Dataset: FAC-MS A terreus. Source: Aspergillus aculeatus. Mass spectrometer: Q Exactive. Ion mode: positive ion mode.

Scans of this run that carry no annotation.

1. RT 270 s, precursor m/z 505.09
mass_to_charge = [206.072, 206.046, 205.069, 164.930, 142.948, 124.938];
i = [4, 22, 47, 5, 100, 4];

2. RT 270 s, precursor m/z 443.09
mass_to_charge = [222.020, 206.072, 206.046, 205.068, 203.053, 203.015, 164.930, 130.086, 82.946, 80.949, 70.066];
i = [5, 5, 15, 100, 5, 2, 11, 18, 16, 100, 4];

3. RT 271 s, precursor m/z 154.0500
mass_to_charge = [154.050, 137.043, 136.039, 126.055, 109.102, 108.045, 95.086];
i = [41, 7, 100, 8, 3, 32, 2];

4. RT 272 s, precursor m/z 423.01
mass_to_charge = [387.135, 365.105, 301.141, 245.074, 244.080, 206.071, 206.046, 205.068, 203.053, 203.015, 142.948, 130.086, 124.938, 82.946, 80.949];
i = [3, 10, 4, 5, 3, 3, 29, 37, 2, 6, 100, 3, 4, 6, 5];

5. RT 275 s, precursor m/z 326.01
mass_to_charge = [206.046, 205.068, 204.056, 203.053, 146.051, 145.047, 142.948, 127.039, 124.938, 98.985, 97.029, 85.029, 69.034];
i = [32, 51, 3, 34, 6, 100, 50, 4, 4, 4, 3, 15, 3];

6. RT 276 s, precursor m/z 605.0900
mass_to_charge = [365.105, 326.004, 325.028, 245.075, 222.020, 206.071, 206.046, 205.069, 164.930, 142.948, 124.938, 80.949];
i = [11, 7, 3, 12, 4, 3, 70, 47, 5, 100, 4, 2];

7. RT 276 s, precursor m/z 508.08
mass_to_charge = [207.050, 206.072, 206.046, 205.069, 164.931, 142.948, 124.938];
i = [4, 4, 85, 31, 2, 100, 5];

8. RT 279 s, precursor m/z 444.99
mass_to_charge = [359.028, 341.018, 324.986, 262.907, 244.897, 225.043, 222.020, 206.072, 206.046, 205.068, 203.053, 167.056, 164.930, 149.045, 146.973, 142.948, 91.058, 82.946, 80.949, 73.048, 61.040];
i = [12, 4, 3, 6, 14, 2, 3, 7, 53, 100, 2, 4, 50, 7, 2, 23, 8, 24, 70, 9, 6];

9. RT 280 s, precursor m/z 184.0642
mass_to_charge = [184.064, 165.076, 147.065, 129.055, 111.045, 105.111, 104.108, 103.039, 99.045, 87.045, 86.097, 85.029, 83.050, 81.034, 71.050, 70.038, 69.034, 61.029, 57.034];
i = [100, 1, 6, 5, 7, 2, 60, 2, 6, 5, 2, 7, 10, 2, 2, 3, 42, 3, 2];

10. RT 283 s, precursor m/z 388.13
mass_to_charge = [207.073, 207.050, 206.072, 206.046, 205.068, 146.972];
i = [2, 2, 13, 55, 100, 3];

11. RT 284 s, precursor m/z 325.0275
mass_to_charge = [206.046, 205.068, 203.053, 149.023, 145.047, 142.948, 127.039, 124.938, 109.029, 97.029, 85.029, 69.034];
i = [23, 26, 22, 7, 68, 100, 5, 8, 2, 4, 19, 3];

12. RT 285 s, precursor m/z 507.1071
mass_to_charge = [206.072, 206.046, 205.069, 164.930, 142.948, 124.938];
i = [3, 42, 33, 3, 100, 4];

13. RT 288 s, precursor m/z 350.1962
mass_to_charge = [350.196, 306.127, 247.054, 217.123, 205.069, 203.053, 199.112, 189.128, 175.112, 171.117, 164.930, 157.101, 152.032, 130.087, 117.074, 116.071, 74.097, 71.069, 70.066];
i = [7, 2, 3, 7, 5, 2, 2, 8, 8, 3, 2, 2, 3, 3, 5, 100, 20, 2, 48];

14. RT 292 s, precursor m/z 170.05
mass_to_charge = [153.091, 153.074, 152.071, 152.035, 151.112, 134.060, 125.096, 124.040, 123.117, 109.102, 107.086, 95.086, 93.071, 81.071, 69.071];
i = [2, 8, 100, 25, 2, 9, 3, 10, 3, 3, 9, 2, 3, 2, 3];

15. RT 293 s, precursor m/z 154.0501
mass_to_charge = [154.050, 137.023, 136.039, 135.946, 135.117, 127.039, 126.055, 109.102, 109.029, 108.045, 107.951, 107.086, 97.065, 95.086, 93.070, 81.071, 69.034, 67.055];
i = [42, 79, 100, 5, 3, 31, 12, 8, 7, 30, 2, 2, 3, 6, 3, 3, 3, 3];

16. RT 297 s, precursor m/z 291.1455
mass_to_charge = [291.145, 273.135, 255.124, 206.046, 205.069, 162.088, 148.076, 144.077, 132.102, 131.049, 130.087, 130.050, 127.070, 126.067, 125.083, 103.059, 102.067, 102.056, 86.097, 84.045, 74.097, 70.066];
i = [25, 16, 4, 7, 4, 4, 3, 34, 8, 12, 9, 4, 3, 79, 6, 3, 21, 100, 8, 3, 3, 3];

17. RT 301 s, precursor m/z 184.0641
mass_to_charge = [184.064, 166.050, 165.076, 147.065, 129.055, 111.045, 105.111, 105.034, 104.108, 103.040, 99.045, 87.045, 86.097, 85.029, 83.050, 81.034, 73.029, 71.050, 70.038, 69.034, 61.029, 57.034];
i = [100, 3, 2, 9, 9, 11, 2, 2, 62, 2, 10, 6, 2, 12, 14, 2, 2, 3, 4, 59, 5, 3];

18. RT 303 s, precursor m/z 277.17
mass_to_charge = [277.166, 243.113, 200.107, 158.053, 157.050, 157.014, 139.003, 133.050, 131.049, 129.019, 115.039, 111.008, 105.019];
i = [6, 3, 4, 6, 100, 2, 3, 9, 11, 12, 10, 2, 5];

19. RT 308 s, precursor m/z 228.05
mass_to_charge = [228.051, 211.044, 210.040, 192.029, 184.064, 183.048, 182.045, 137.024, 136.040, 130.050, 116.071, 86.097, 74.097, 70.066, 69.071];
i = [5, 2, 35, 3, 4, 5, 100, 4, 2, 3, 3, 2, 17, 3, 2];

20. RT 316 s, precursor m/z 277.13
mass_to_charge = [260.140, 259.156, 243.113, 200.107, 185.045, 158.053, 157.050, 139.003, 133.050, 131.049, 129.019, 115.039, 111.008, 105.019, 70.066];
i = [3, 3, 5, 9, 2, 4, 100, 3, 10, 20, 13, 10, 2, 5, 2];

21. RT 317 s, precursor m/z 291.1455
mass_to_charge = [291.145, 273.135, 255.124, 237.114, 221.118, 197.117, 193.123, 162.088, 148.076, 144.077, 132.102, 131.049, 127.070, 126.067, 125.083, 103.059, 102.067, 102.056, 86.097, 84.045];
i = [24, 16, 4, 2, 3, 2, 3, 3, 4, 35, 5, 13, 3, 79, 7, 3, 21, 100, 5, 2];

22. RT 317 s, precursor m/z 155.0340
mass_to_charge = [155.034, 138.027, 137.023, 136.040, 128.042, 127.039, 109.029];
i = [7, 6, 100, 4, 2, 45, 11];

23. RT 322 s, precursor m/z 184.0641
mass_to_charge = [184.064, 167.107, 166.050, 147.065, 129.055, 111.045, 109.102, 105.034, 104.108, 99.045, 98.985, 95.086, 87.045, 85.029, 83.050, 81.071, 81.034, 71.050, 70.038, 69.034, 61.029, 57.034];
i = [100, 3, 7, 10, 9, 12, 4, 5, 63, 10, 4, 4, 7, 12, 18, 4, 3, 4, 5, 68, 6, 3];

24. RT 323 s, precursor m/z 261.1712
mass_to_charge = [261.171, 245.148, 244.145, 219.150, 202.123, 201.139, 197.129, 150.076, 132.102, 131.049, 116.071, 115.087, 114.103, 113.060, 100.076, 98.985, 86.097, 85.029, 84.045, 74.097, 72.082, 70.066];
i = [100, 3, 47, 5, 34, 24, 7, 9, 9, 27, 10, 21, 30, 8, 45, 12, 15, 7, 3, 6, 3, 8];

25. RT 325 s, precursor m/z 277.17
mass_to_charge = [277.166, 259.155, 243.113, 200.107, 185.045, 158.053, 157.050, 139.003, 133.050, 131.049, 129.018, 115.039, 111.008, 105.019];
i = [7, 2, 3, 4, 2, 6, 100, 3, 9, 11, 12, 10, 2, 5];

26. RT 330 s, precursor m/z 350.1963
mass_to_charge = [350.196, 217.123, 199.112, 189.128, 177.091, 175.112, 171.117, 157.102, 147.081, 117.074, 116.071, 71.069, 70.066];
i = [6, 8, 3, 11, 2, 8, 4, 2, 2, 5, 100, 2, 50];

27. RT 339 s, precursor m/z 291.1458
mass_to_charge = [291.145, 273.135, 255.125, 221.118, 219.175, 206.072, 206.046, 205.069, 197.118, 193.123, 162.088, 151.112, 148.076, 144.077, 131.049, 127.112, 126.067, 125.083, 102.067, 102.056, 86.097, 74.097];
i = [27, 15, 4, 6, 4, 4, 7, 7, 4, 5, 5, 5, 4, 37, 12, 3, 88, 7, 21, 100, 4, 8];

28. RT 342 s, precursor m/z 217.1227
mass_to_charge = [217.123, 199.112, 189.128, 189.092, 188.083, 171.117, 157.102, 143.086, 129.128, 129.070, 113.060, 111.117, 104.071, 95.086, 89.060, 87.045, 85.029, 73.066, 72.082, 71.086, 69.071, 61.040];
i = [29, 11, 12, 6, 8, 15, 6, 6, 8, 7, 10, 94, 10, 7, 17, 5, 16, 7, 9, 6, 100, 8];

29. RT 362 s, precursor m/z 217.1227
mass_to_charge = [217.123, 199.112, 189.128, 189.092, 188.083, 171.117, 155.070, 129.128, 129.070, 112.121, 111.117, 95.086, 89.060, 85.102, 85.029, 83.086, 73.066, 71.086, 71.050, 69.071, 61.041, 57.071];
i = [12, 4, 4, 4, 4, 5, 3, 9, 6, 4, 98, 5, 19, 4, 4, 5, 6, 5, 3, 100, 5, 4];

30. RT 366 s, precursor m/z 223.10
mass_to_charge = [194.995, 177.055, 165.055, 150.027, 149.024, 147.044, 144.066, 123.044, 61.041, 60.082];
i = [2, 20, 16, 6, 100, 3, 2, 3, 10, 12];

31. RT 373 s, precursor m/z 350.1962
mass_to_charge = [350.196, 235.133, 217.123, 199.112, 189.128, 177.091, 175.112, 171.117, 157.101, 117.074, 116.071, 74.097, 70.066];
i = [6, 2, 8, 2, 9, 3, 8, 4, 3, 5, 100, 12, 50];

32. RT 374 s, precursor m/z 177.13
mass_to_charge = [177.128, 159.946, 159.117, 159.081, 158.962, 150.027, 149.024, 146.961, 143.070, 135.946, 131.086, 128.951, 125.060, 114.972, 113.964, 113.060, 107.951, 101.060, 96.962, 90.948, 59.050];
i = [21, 8, 2, 3, 5, 9, 100, 2, 4, 10, 3, 19, 2, 5, 2, 2, 3, 3, 4, 3, 8];

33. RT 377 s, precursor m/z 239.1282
mass_to_charge = [221.117, 221.085, 195.123, 175.977, 164.079, 163.075, 149.972, 149.060, 133.086, 123.117, 123.081, 119.086, 109.102, 106.037, 105.034, 95.086, 91.055, 90.948, 89.060, 81.071, 61.040, 59.050];
i = [3, 4, 4, 5, 8, 100, 3, 5, 4, 3, 3, 6, 4, 5, 88, 5, 16, 3, 6, 5, 4, 34];

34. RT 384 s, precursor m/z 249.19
mass_to_charge = [231.102, 207.102, 204.124, 203.107, 189.091, 186.113, 177.968, 176.120, 162.100, 161.096, 160.125, 150.068, 133.101, 118.078, 115.076, 109.102, 81.071, 79.055, 71.086, 61.041, 59.050, 57.071];
i = [16, 4, 3, 11, 15, 5, 5, 11, 8, 100, 20, 24, 8, 37, 3, 3, 4, 4, 3, 4, 4, 4];

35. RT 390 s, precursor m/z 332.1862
mass_to_charge = [332.186, 217.123, 201.128, 200.115, 199.112, 189.128, 189.092, 187.112, 175.112, 173.133, 173.097, 171.117, 159.117, 157.102, 156.094, 143.086, 119.086, 116.071, 111.045, 83.050, 70.066, 67.055];
i = [6, 29, 5, 7, 65, 27, 5, 34, 35, 7, 7, 29, 12, 9, 5, 7, 6, 100, 6, 11, 92, 5];

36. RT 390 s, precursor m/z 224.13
mass_to_charge = [224.128, 178.058, 177.055, 165.055, 150.027, 149.024, 147.044, 123.044, 119.050, 105.034, 74.097, 61.041, 60.082];
i = [19, 5, 18, 22, 19, 100, 6, 5, 2, 6, 2, 6, 17];

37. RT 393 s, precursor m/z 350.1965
mass_to_charge = [350.196, 235.133, 217.123, 199.112, 189.128, 177.091, 175.112, 171.117, 157.102, 117.074, 116.071, 74.097, 70.066];
i = [6, 2, 9, 2, 9, 3, 6, 4, 2, 5, 100, 17, 49];

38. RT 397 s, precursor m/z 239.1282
mass_to_charge = [221.085, 195.123, 183.102, 175.977, 164.079, 163.076, 149.973, 149.060, 133.086, 123.081, 123.044, 119.086, 109.102, 106.037, 105.034, 95.086, 91.055, 89.060, 81.071, 61.041, 59.050, 57.071];
i = [4, 4, 3, 5, 8, 100, 4, 3, 4, 3, 3, 5, 5, 4, 90, 6, 15, 6, 4, 4, 34, 3];

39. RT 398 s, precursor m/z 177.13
mass_to_charge = [177.128, 159.946, 159.117, 159.081, 158.962, 150.027, 149.024, 146.962, 135.946, 131.086, 128.951, 114.972, 113.964, 107.951, 101.060, 96.962, 90.948, 59.050];
i = [25, 8, 2, 3, 5, 9, 100, 2, 10, 3, 19, 5, 3, 4, 3, 4, 3, 9];

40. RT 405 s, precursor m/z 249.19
mass_to_charge = [231.102, 207.102, 203.107, 189.091, 186.113, 177.967, 176.120, 175.112, 162.100, 161.096, 160.125, 150.068, 133.101, 118.078, 115.076, 109.102, 101.060, 93.071, 81.071, 71.086, 61.041, 59.050];
i = [16, 3, 13, 13, 3, 3, 11, 4, 9, 100, 21, 25, 8, 33, 3, 3, 3, 3, 4, 3, 5, 3];

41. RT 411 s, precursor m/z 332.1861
mass_to_charge = [332.186, 217.123, 200.116, 199.112, 189.128, 189.092, 187.112, 175.112, 173.133, 173.097, 171.117, 159.117, 159.081, 157.102, 156.094, 143.086, 119.086, 116.071, 111.045, 83.050, 70.066, 67.055];
i = [7, 22, 8, 55, 24, 5, 27, 29, 6, 6, 24, 9, 4, 6, 4, 6, 6, 100, 5, 8, 80, 5];

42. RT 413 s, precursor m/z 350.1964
mass_to_charge = [350.197, 235.133, 217.123, 199.112, 189.128, 177.091, 175.112, 173.097, 171.117, 157.101, 147.081, 117.074, 116.071, 74.097, 70.066];
i = [7, 2, 8, 3, 10, 2, 8, 2, 4, 2, 2, 5, 100, 26, 50];

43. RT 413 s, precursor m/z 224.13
mass_to_charge = [224.129, 178.058, 177.055, 165.055, 150.027, 149.024, 147.044, 123.045, 105.034, 90.948, 61.041, 60.082];
i = [13, 5, 17, 13, 20, 100, 4, 3, 6, 2, 4, 11];

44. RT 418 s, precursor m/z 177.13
mass_to_charge = [177.128, 159.946, 159.117, 159.081, 158.962, 150.027, 149.024, 135.946, 131.086, 128.951, 114.972, 113.964, 107.951, 101.060, 96.962, 90.948, 59.050];
i = [26, 9, 3, 3, 4, 9, 100, 9, 3, 18, 5, 2, 4, 3, 4, 3, 9];

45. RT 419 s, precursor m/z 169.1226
mass_to_charge = [169.122, 152.071, 151.112, 151.076, 133.101, 127.039, 123.117, 123.081, 111.081, 109.102, 109.065, 108.089, 107.086, 105.070, 95.086, 95.050, 93.071, 91.055, 89.060, 81.071, 69.071, 67.055];
i = [20, 32, 40, 8, 27, 5, 47, 14, 8, 34, 17, 9, 100, 6, 27, 5, 32, 5, 5, 27, 5, 10];

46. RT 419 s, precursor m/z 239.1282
mass_to_charge = [221.117, 221.085, 195.123, 175.977, 164.079, 163.076, 149.972, 149.060, 133.086, 123.117, 123.044, 119.086, 109.102, 106.037, 105.034, 95.086, 91.055, 90.948, 89.060, 81.071, 59.050, 57.071];
i = [3, 4, 4, 4, 8, 100, 4, 3, 4, 3, 3, 5, 3, 4, 91, 5, 15, 4, 7, 5, 32, 3];

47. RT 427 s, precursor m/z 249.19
mass_to_charge = [231.212, 231.102, 203.107, 189.091, 177.967, 176.120, 162.100, 161.096, 160.125, 150.068, 133.102, 118.078, 115.076, 109.102, 105.034, 95.086, 90.948, 88.076, 81.071, 61.041, 59.050, 57.071];
i = [3, 11, 8, 10, 4, 11, 7, 100, 22, 23, 7, 35, 3, 4, 3, 4, 3, 3, 4, 4, 3, 3];

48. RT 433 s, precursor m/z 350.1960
mass_to_charge = [350.196, 235.133, 217.123, 199.112, 189.128, 175.112, 173.096, 171.117, 157.101, 147.081, 117.074, 116.071, 74.097, 70.066];
i = [6, 2, 8, 3, 9, 8, 2, 4, 3, 2, 4, 100, 32, 46];

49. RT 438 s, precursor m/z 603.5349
mass_to_charge = [456.297, 292.033, 265.253, 247.243, 163.148, 149.133, 135.117, 123.117, 121.101, 111.117, 109.102, 107.086, 97.102, 95.086, 93.071, 83.086, 81.071, 79.055, 73.008, 69.071, 67.055, 55.055];
i = [14, 16, 16, 10, 10, 29, 58, 26, 54, 17, 75, 28, 66, 82, 20, 61, 100, 20, 9, 56, 57, 22];

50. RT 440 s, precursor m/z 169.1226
mass_to_charge = [169.122, 152.071, 151.112, 151.076, 133.101, 127.039, 123.117, 123.081, 111.081, 109.102, 109.065, 108.089, 107.086, 105.070, 95.086, 93.071, 91.055, 89.060, 81.071, 71.050, 69.071, 67.055];
i = [19, 25, 40, 8, 28, 5, 48, 16, 7, 36, 19, 10, 100, 7, 29, 31, 5, 6, 28, 5, 6, 11];

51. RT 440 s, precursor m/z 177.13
mass_to_charge = [177.128, 159.946, 159.117, 159.081, 158.961, 150.027, 149.024, 135.946, 131.086, 128.951, 114.972, 113.964, 107.951, 101.060, 96.962, 90.948, 59.050];
i = [25, 7, 3, 3, 4, 9, 100, 9, 3, 18, 5, 2, 3, 3, 4, 3, 8];

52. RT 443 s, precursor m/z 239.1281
mass_to_charge = [221.117, 221.085, 195.123, 183.102, 164.079, 163.075, 149.972, 149.060, 133.086, 123.044, 119.086, 109.102, 106.037, 105.034, 95.086, 91.055, 90.948, 89.060, 81.071, 69.071, 59.050, 57.071];
i = [3, 5, 3, 3, 8, 100, 3, 3, 3, 3, 6, 5, 5, 89, 5, 17, 3, 7, 5, 3, 34, 4];

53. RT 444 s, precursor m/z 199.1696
mass_to_charge = [199.170, 165.076, 163.148, 155.034, 147.065, 137.023, 129.055, 121.102, 112.121, 111.117, 111.045, 107.086, 97.102, 95.086, 93.070, 83.086, 83.050, 81.071, 74.097, 70.074, 69.071, 69.034];
i = [4, 6, 8, 4, 9, 6, 6, 7, 6, 76, 5, 6, 6, 6, 5, 11, 5, 6, 16, 5, 100, 17];

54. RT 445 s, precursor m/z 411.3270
mass_to_charge = [411.326, 393.316, 327.078, 287.200, 269.190, 251.179, 175.112, 159.117, 157.101, 145.101, 135.117, 123.117, 121.101, 119.086, 116.071, 109.102, 107.086, 95.086, 83.086, 81.071, 69.071, 57.071];
i = [40, 15, 8, 8, 12, 10, 10, 7, 8, 14, 9, 8, 9, 8, 8, 15, 25, 19, 35, 23, 100, 13];

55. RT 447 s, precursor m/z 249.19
mass_to_charge = [231.102, 207.102, 203.107, 189.091, 177.967, 176.120, 175.112, 162.100, 161.096, 160.125, 150.068, 137.060, 133.101, 123.045, 118.078, 105.034, 101.060, 95.086, 81.071, 61.041, 59.050, 57.071];
i = [14, 3, 11, 11, 5, 9, 3, 7, 100, 20, 24, 3, 8, 3, 34, 3, 3, 3, 5, 3, 3, 3];

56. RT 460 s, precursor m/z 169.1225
mass_to_charge = [169.122, 152.071, 151.112, 151.076, 133.101, 128.951, 123.117, 123.081, 111.081, 109.102, 109.065, 108.089, 107.086, 105.070, 95.086, 93.070, 91.055, 89.060, 81.071, 71.050, 69.071, 67.055];
i = [19, 24, 39, 8, 25, 6, 47, 15, 6, 35, 17, 9, 100, 7, 28, 30, 6, 6, 27, 6, 5, 11];

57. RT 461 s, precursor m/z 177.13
mass_to_charge = [177.128, 159.946, 159.117, 159.081, 158.962, 150.027, 149.024, 146.962, 135.946, 131.086, 128.951, 114.972, 113.964, 107.951, 101.060, 96.962, 90.948, 59.050];
i = [25, 8, 3, 4, 5, 9, 100, 2, 11, 3, 21, 6, 3, 4, 3, 5, 3, 9];

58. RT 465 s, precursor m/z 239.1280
mass_to_charge = [221.117, 221.085, 195.123, 183.102, 164.079, 163.075, 149.972, 149.060, 133.086, 119.086, 109.102, 106.037, 105.034, 95.086, 91.055, 90.948, 89.060, 83.086, 81.071, 69.071, 59.050, 57.071];
i = [3, 5, 4, 3, 8, 100, 5, 4, 3, 6, 5, 5, 86, 5, 17, 4, 7, 3, 5, 3, 31, 3];

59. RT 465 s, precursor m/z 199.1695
mass_to_charge = [199.170, 165.076, 163.148, 147.065, 129.055, 128.951, 121.102, 112.121, 111.117, 111.045, 107.086, 100.076, 99.045, 97.102, 95.086, 93.070, 83.086, 83.050, 81.071, 74.097, 69.071, 69.034];
i = [5, 4, 7, 8, 5, 4, 6, 5, 76, 4, 6, 5, 4, 6, 5, 5, 11, 4, 7, 15, 100, 14];

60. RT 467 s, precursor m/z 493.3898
mass_to_charge = [493.391, 456.295, 265.253, 186.106, 173.118, 155.107, 149.133, 149.024, 135.117, 121.102, 119.086, 111.081, 110.105, 109.102, 97.102, 95.086, 93.071, 83.086, 81.071, 69.071, 67.055, 55.055];
i = [8, 4, 3, 3, 7, 19, 4, 3, 11, 11, 9, 4, 8, 100, 9, 24, 10, 16, 20, 15, 54, 4];

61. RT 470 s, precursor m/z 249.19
mass_to_charge = [231.211, 231.102, 207.102, 203.107, 189.091, 177.968, 176.120, 162.100, 161.096, 160.125, 150.068, 137.060, 133.101, 123.044, 118.078, 115.076, 101.060, 95.086, 81.071, 79.055, 61.041, 59.050];
i = [3, 12, 3, 10, 9, 5, 10, 9, 100, 20, 26, 3, 8, 3, 36, 3, 3, 3, 4, 4, 4, 4];

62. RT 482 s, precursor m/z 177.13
mass_to_charge = [177.128, 159.946, 159.117, 159.081, 158.962, 150.027, 149.024, 146.961, 135.946, 131.086, 128.951, 114.972, 113.964, 107.951, 101.060, 96.962, 90.948, 59.050];
i = [24, 7, 3, 3, 5, 9, 100, 2, 11, 3, 20, 6, 2, 4, 3, 5, 3, 9];

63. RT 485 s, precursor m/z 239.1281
mass_to_charge = [221.118, 221.085, 195.123, 164.079, 163.076, 149.972, 149.060, 136.052, 133.977, 133.086, 123.117, 119.086, 109.102, 106.037, 105.034, 97.102, 95.086, 91.055, 90.948, 89.060, 81.071, 59.050];
i = [3, 4, 3, 7, 100, 4, 4, 3, 2, 3, 3, 6, 6, 4, 87, 3, 6, 15, 3, 6, 5, 33];
